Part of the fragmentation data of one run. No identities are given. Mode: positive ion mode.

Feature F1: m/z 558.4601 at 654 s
137.0784,8
138.0834,2
185.1770,3
191.1650,6
192.1380,2
205.1535,3
213.2043,3
283.1249,27
284.1177,27
301.2303,9
302.1600,12
539.4534,3
540.3872,100

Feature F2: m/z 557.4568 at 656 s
136.9838,11
159.0909,2
177.0025,3
185.1505,2
191.0035,9
199.1510,2
205.0838,5
213.0725,3
227.1154,4
241.2418,2
283.1388,52
301.1198,20
539.3835,100

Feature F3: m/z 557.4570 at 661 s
136.9985,10
171.0110,2
177.0261,3
185.0844,3
191.0679,8
199.1605,2
205.1784,6
213.1386,3
227.0815,3
241.1243,2
283.1637,45
301.1293,19
538.8553,4
539.3602,100

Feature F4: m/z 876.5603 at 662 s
575.3117,13
576.5015,40
577.4871,20
578.5207,16
601.6069,10
602.5667,22
603.5302,14
604.7158,13
693.4990,9
789.6491,9
808.4081,100
817.2401,15
817.7680,4
858.5560,33

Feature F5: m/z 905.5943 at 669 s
219.0750,10
286.9441,93
289.0383,15
577.5094,12
599.5085,14
600.4926,100
603.5409,7
605.5460,14
649.4557,10
745.5028,7
837.7705,18
860.1353,8
870.5844,6
887.6744,28

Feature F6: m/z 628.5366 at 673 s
203.2048,3
269.1563,6
340.2630,2
341.2755,100
342.2526,29
369.2128,23

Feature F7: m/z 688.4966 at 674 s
325.1233,21
364.2706,7
386.2171,100
547.4427,15
581.3711,10
662.8348,4
670.9559,4

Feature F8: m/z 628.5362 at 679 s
203.1075,4
269.1645,6
341.2475,100
342.2451,28
369.2630,18

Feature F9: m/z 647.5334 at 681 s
171.1522,15
184.0551,100
201.1056,19
286.3342,18
327.0964,47
328.3540,28
337.2821,22
361.3221,17
557.4261,73
579.3073,19
611.7289,19
615.3654,67
629.4244,52
630.4493,51

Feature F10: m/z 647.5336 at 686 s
184.0733,61
185.1477,31
268.2467,41
285.3337,48
321.2433,23
327.2835,62
328.2121,48
337.3631,55
449.3156,25
557.3795,58
615.6013,23
628.9594,38
629.5718,100
630.4340,72

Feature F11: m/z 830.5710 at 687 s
208.1835,22
295.0413,17
544.4129,11
568.2637,14
574.2992,23
645.4730,75
667.9561,9
743.3664,66
758.1335,10
770.3080,13
771.5252,100
784.7749,8
812.3155,10
813.4559,13

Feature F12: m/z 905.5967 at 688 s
227.0532,5
283.2958,10
286.9717,100
600.4667,7
604.5365,10
605.5966,16
631.5786,10
703.3204,5
729.6764,5
816.9954,11
836.6761,6
837.6465,52
859.5488,7
896.5399,6

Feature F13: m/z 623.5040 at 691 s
157.0728,15
159.1135,16
169.0932,16
171.0579,18
181.1116,13
183.0927,15
185.0391,18
197.0483,16
223.1741,14
239.0591,14
313.2312,100
337.3481,22
367.3081,15
461.3565,16

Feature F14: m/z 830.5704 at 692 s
502.4380,21
550.3546,13
645.3340,90
646.4368,21
647.5486,16
663.5813,13
689.3186,16
743.3987,63
744.8162,48
745.4636,13
753.7338,16
770.5101,100
771.4789,81
787.4060,37

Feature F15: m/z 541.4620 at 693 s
159.1718,5
175.0981,7
177.0908,9
185.0341,4
191.0744,4
197.1898,7
201.1692,4
211.1319,8
215.0610,37
267.1590,50
283.3039,5
284.1752,9
285.1718,100
523.3922,21

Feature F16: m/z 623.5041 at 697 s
169.1413,19
171.0552,14
173.1500,14
180.9915,18
182.9927,14
185.0609,17
197.0672,14
199.0857,14
201.0464,16
211.1375,15
239.1283,15
313.2250,100
337.2835,25
461.3589,16

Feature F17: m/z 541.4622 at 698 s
145.1214,8
159.0478,11
173.1816,8
177.1590,8
187.1214,9
211.0980,8
215.1172,52
229.0029,7
243.1647,7
267.2190,62
284.1323,13
285.1376,100
523.1739,30
524.3204,8

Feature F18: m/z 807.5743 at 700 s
183.9574,100
185.0732,19
373.3535,3
480.3805,7
487.3462,2
552.2668,21
765.4647,7

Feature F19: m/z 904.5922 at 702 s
284.2774,32
287.0928,14
331.0388,6
554.6783,6
564.2267,8
576.4044,21
599.2794,11
603.5168,16
604.5567,11
800.1453,6
817.4418,61
836.5344,100
841.4940,7
881.4574,13

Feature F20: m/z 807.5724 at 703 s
183.9680,100
185.0995,16
480.4492,4
487.2215,6
552.2502,21
652.5735,2
765.4584,7

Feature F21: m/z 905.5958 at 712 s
274.8712,11
286.9199,100
288.8978,19
547.9502,9
605.5925,65
631.6778,12
649.2478,23
785.4907,9
809.6847,9
837.5759,49
847.5959,10
886.7363,43
887.7872,29
888.3278,10

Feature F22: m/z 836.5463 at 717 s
373.3503,9
443.4324,18
465.2298,8
487.3007,38
506.2086,14
508.3006,39
508.8081,9
509.4738,12
552.2046,100
553.2191,9
580.3227,21
651.5255,89
749.5295,11
793.5065,31

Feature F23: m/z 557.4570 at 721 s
134.9613,3
136.9693,18
158.9802,3
191.0095,10
199.1366,3
205.0843,6
213.1286,5
227.1324,5
241.1866,2
265.1948,2
283.1614,56
301.1129,16
538.8604,3
539.3740,100

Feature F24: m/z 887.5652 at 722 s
541.3636,6
560.6807,13
605.5069,15
627.4951,12
770.6841,12
772.2260,17
775.4101,11
781.2949,24
802.5455,8
819.4546,7
823.3695,24
828.3161,19
829.5281,100
869.5459,17

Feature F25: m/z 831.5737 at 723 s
550.5929,10
551.3636,6
699.3584,20
708.2221,15
715.4146,13
733.6364,5
746.2275,9
763.6306,22
771.4267,41
772.2960,100
772.9476,19
773.6864,9
788.4546,5
813.7475,71

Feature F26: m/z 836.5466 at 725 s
341.2837,10
373.2779,22
443.1888,6
487.3100,36
508.2965,35
552.1937,100
554.2764,11
558.5006,8
580.3486,27
651.5192,78
738.3364,13
778.6447,18
793.4229,16
818.5407,7

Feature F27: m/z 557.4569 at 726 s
134.9658,2
136.9728,17
159.0928,3
171.1069,3
191.0969,10
205.0526,5
213.0539,4
227.0868,5
231.1898,3
239.1386,3
265.2272,2
283.1398,49
301.1897,12
539.3830,100

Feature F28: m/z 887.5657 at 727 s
283.0989,28
309.1898,17
311.2639,14
500.1363,5
627.7273,3
630.4062,6
739.5007,8
761.4546,3
772.2632,12
781.7733,6
801.4059,9
802.4807,25
827.3195,8
829.4669,100

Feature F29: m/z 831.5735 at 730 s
527.2258,12
574.3132,14
624.5911,8
625.9091,4
647.7766,9
702.6870,9
743.4926,8
744.7153,16
763.8605,14
771.6297,13
772.3231,100
788.5099,9
811.4153,8
823.4469,19

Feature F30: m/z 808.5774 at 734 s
184.0014,80
184.9738,19
186.0105,4
283.2663,4
373.2733,15
415.3526,7
480.3384,25
487.2239,38
509.3161,4
530.3199,9
552.2396,100
623.5019,4
765.4071,32
766.5160,4

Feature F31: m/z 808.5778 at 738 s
183.9703,80
184.9687,18
186.1034,7
373.2733,13
415.3282,7
437.2808,3
480.2080,29
487.2865,31
509.2684,3
530.3108,4
552.2136,100
553.3436,4
663.5375,3
765.4163,29

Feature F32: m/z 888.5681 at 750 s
607.5342,12
627.3270,7
628.2890,26
628.8449,19
706.0408,5
769.3080,5
790.5952,5
801.5854,5
803.5392,10
806.4910,6
828.5742,100
830.4361,37
844.6750,4

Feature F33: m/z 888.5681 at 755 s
312.3619,20
341.4013,10
344.3197,14
412.4119,11
610.1337,11
627.5842,10
628.6377,61
752.4006,9
786.9095,19
820.4967,57
828.1696,100
828.6874,74
830.5070,66
838.5562,25

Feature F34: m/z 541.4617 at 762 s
159.1208,6
173.1085,5
175.0219,11
177.1150,6
187.0959,4
189.1244,5
201.1935,5
211.1697,12
215.1911,43
257.2372,5
267.1506,56
285.1647,100
303.2448,4
523.4076,24

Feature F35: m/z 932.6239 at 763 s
269.0866,5
286.9173,100
287.8964,14
304.9044,2
341.2924,6
486.2156,2
627.3916,76
647.1879,2
648.2272,3
887.0169,6
914.7596,3

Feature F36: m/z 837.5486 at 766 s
487.3306,9
488.2582,18
508.4624,6
509.3421,21
552.2006,12
553.2660,32
580.5463,8
581.4216,16
618.1422,6
651.5489,22
652.5967,100
739.6049,30
779.5865,14
794.6465,17

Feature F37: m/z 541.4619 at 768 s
159.0554,11
161.1584,6
173.1266,9
175.1661,8
177.0927,9
187.1595,10
189.1630,7
201.0977,8
211.1096,10
215.2026,61
267.1783,79
285.1321,100
303.3501,7
523.2457,27

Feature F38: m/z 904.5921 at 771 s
306.2727,2
600.4130,6
632.6804,4
648.4086,7
734.1342,4
816.5219,19
817.4354,100
819.5842,5
822.5455,2
836.6210,18
844.4921,5

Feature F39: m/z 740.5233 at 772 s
283.1810,18
599.3861,97
681.3384,100
697.4520,25
722.5455,4
723.4073,7

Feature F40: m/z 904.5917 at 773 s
355.9545,4
603.5909,4
604.3273,5
648.2319,4
802.4546,2
816.7273,2
817.4936,100
836.1343,4
836.6917,23
844.4384,22

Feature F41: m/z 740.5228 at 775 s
557.5939,6
577.7624,7
599.0475,5
599.6523,98
680.5104,5
681.4186,100
697.5549,29

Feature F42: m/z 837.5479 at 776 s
341.3022,6
487.2303,4
488.3775,5
508.4604,3
509.3338,5
552.1818,5
553.2899,8
580.3640,2
651.4451,11
652.5164,100
739.5981,18
766.4966,3
779.5836,6
794.5841,4

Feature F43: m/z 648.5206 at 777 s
189.1689,2
201.0422,8
203.0762,6
255.1609,4
259.1573,3
269.1696,20
287.1737,45
327.1861,100
487.2885,45
613.4130,2
631.2998,33

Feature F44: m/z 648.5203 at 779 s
189.0633,2
201.0885,8
203.1837,9
255.1733,4
259.1632,3
269.1426,20
287.1543,41
327.1514,100
487.3068,43
631.3354,31

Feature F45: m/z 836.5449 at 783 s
318.0802,4
341.3410,7
373.2494,4
461.3214,4
487.2224,6
489.7295,3
508.0994,13
552.3720,34
580.2949,14
651.4339,100
700.0068,5
738.4911,28
778.3907,7
793.5450,4

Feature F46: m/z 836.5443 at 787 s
307.1022,2
373.2235,2
443.2140,3
487.2126,9
508.2536,7
509.1174,2
552.3188,15
580.4680,4
651.4637,100
738.5693,13
778.8230,3
793.3568,10
836.5422,2

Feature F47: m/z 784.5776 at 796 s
183.9758,100
184.9993,24
185.9913,12
283.3092,5
528.3298,3

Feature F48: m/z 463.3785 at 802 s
120.9618,26
126.9325,42
132.9506,17
135.0005,22
146.9781,16
149.0050,25
161.0406,21
162.9974,24
175.1405,27
177.0717,16
201.0597,30
245.1498,33
263.1527,83
319.1881,100

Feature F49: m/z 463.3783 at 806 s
108.9761,16
120.9788,28
126.9391,47
132.9845,20
135.0020,23
147.0204,18
149.0397,27
161.0516,22
163.0065,25
175.0220,30
201.0776,29
245.1767,36
263.1690,93
319.1854,100

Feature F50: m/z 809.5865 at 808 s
183.9407,100
184.9238,21
185.9753,11

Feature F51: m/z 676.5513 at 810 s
227.1674,12
255.1778,15
269.2744,12
282.2934,11
283.1763,100
327.1683,25
355.2196,15
356.3578,9
364.4286,20
515.5777,27
535.4286,14
658.3311,19
658.9452,28
659.5778,18

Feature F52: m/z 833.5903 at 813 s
234.1401,17
482.4173,18
504.4328,18
505.3248,5
522.4009,24
550.3611,16
551.3679,21
556.2159,6
745.8260,9
746.5632,100
748.1818,3
773.4796,32
774.3522,25
774.8577,11

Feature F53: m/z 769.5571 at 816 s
341.3751,3
465.2509,2
600.5526,15
627.4527,9
628.4174,100
645.5068,14
726.5342,3

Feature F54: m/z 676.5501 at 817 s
269.2433,23
283.3436,100
287.2708,30
327.2266,45
328.3937,19
355.3158,82
364.2212,44
365.0835,20
487.2691,39
514.3834,19
515.4366,32
535.4192,42
658.3972,49
659.4058,70

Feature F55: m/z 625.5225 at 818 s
201.1306,2
245.2519,2
263.1170,6
264.0623,4
327.1740,44
328.1789,24
339.2179,12
463.3223,86
464.3209,100
607.3254,3
608.3726,5

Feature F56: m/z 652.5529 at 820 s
169.1253,17
171.0378,12
181.0092,12
183.0215,12
185.0527,12
197.0142,13
199.0334,15
201.1436,13
225.1155,12
267.0846,11
341.2562,100
342.2369,19
490.4625,15
634.2919,17

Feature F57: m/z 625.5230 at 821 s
201.1438,2
263.1499,6
264.2943,3
327.1731,55
328.1992,27
339.2499,13
463.3394,100
464.3260,96
607.3210,4
608.3875,6

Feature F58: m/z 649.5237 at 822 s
201.0747,9
203.0793,6
255.1368,4
259.2549,4
269.2154,17
270.1634,11
287.1295,38
288.1680,23
327.1813,100
328.2889,50
487.2955,32
488.3302,33
631.3329,18
632.3098,34

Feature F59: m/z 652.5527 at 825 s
169.0926,12
170.9862,16
172.9677,11
180.9685,12
183.0101,15
185.1074,14
195.0075,11
197.1346,13
199.0511,12
213.1930,12
341.2546,100
342.3693,19
490.3197,19
634.3838,11

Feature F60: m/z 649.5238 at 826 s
201.0263,8
203.1486,7
255.2356,6
269.1967,21
270.2175,11
287.1748,44
288.2560,21
327.1272,100
328.1685,54
339.2609,4
487.3157,32
488.3621,34
631.3885,15
632.3429,24

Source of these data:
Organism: Mus musculus
Instrument: LTQ-FT Thermo Scientific
Run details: genotype: wild type; material: hepatocyte lipid droplets; method: phospholipid positive mode LC-MS, FT-ICR; treatment: fed normal chow diet
Data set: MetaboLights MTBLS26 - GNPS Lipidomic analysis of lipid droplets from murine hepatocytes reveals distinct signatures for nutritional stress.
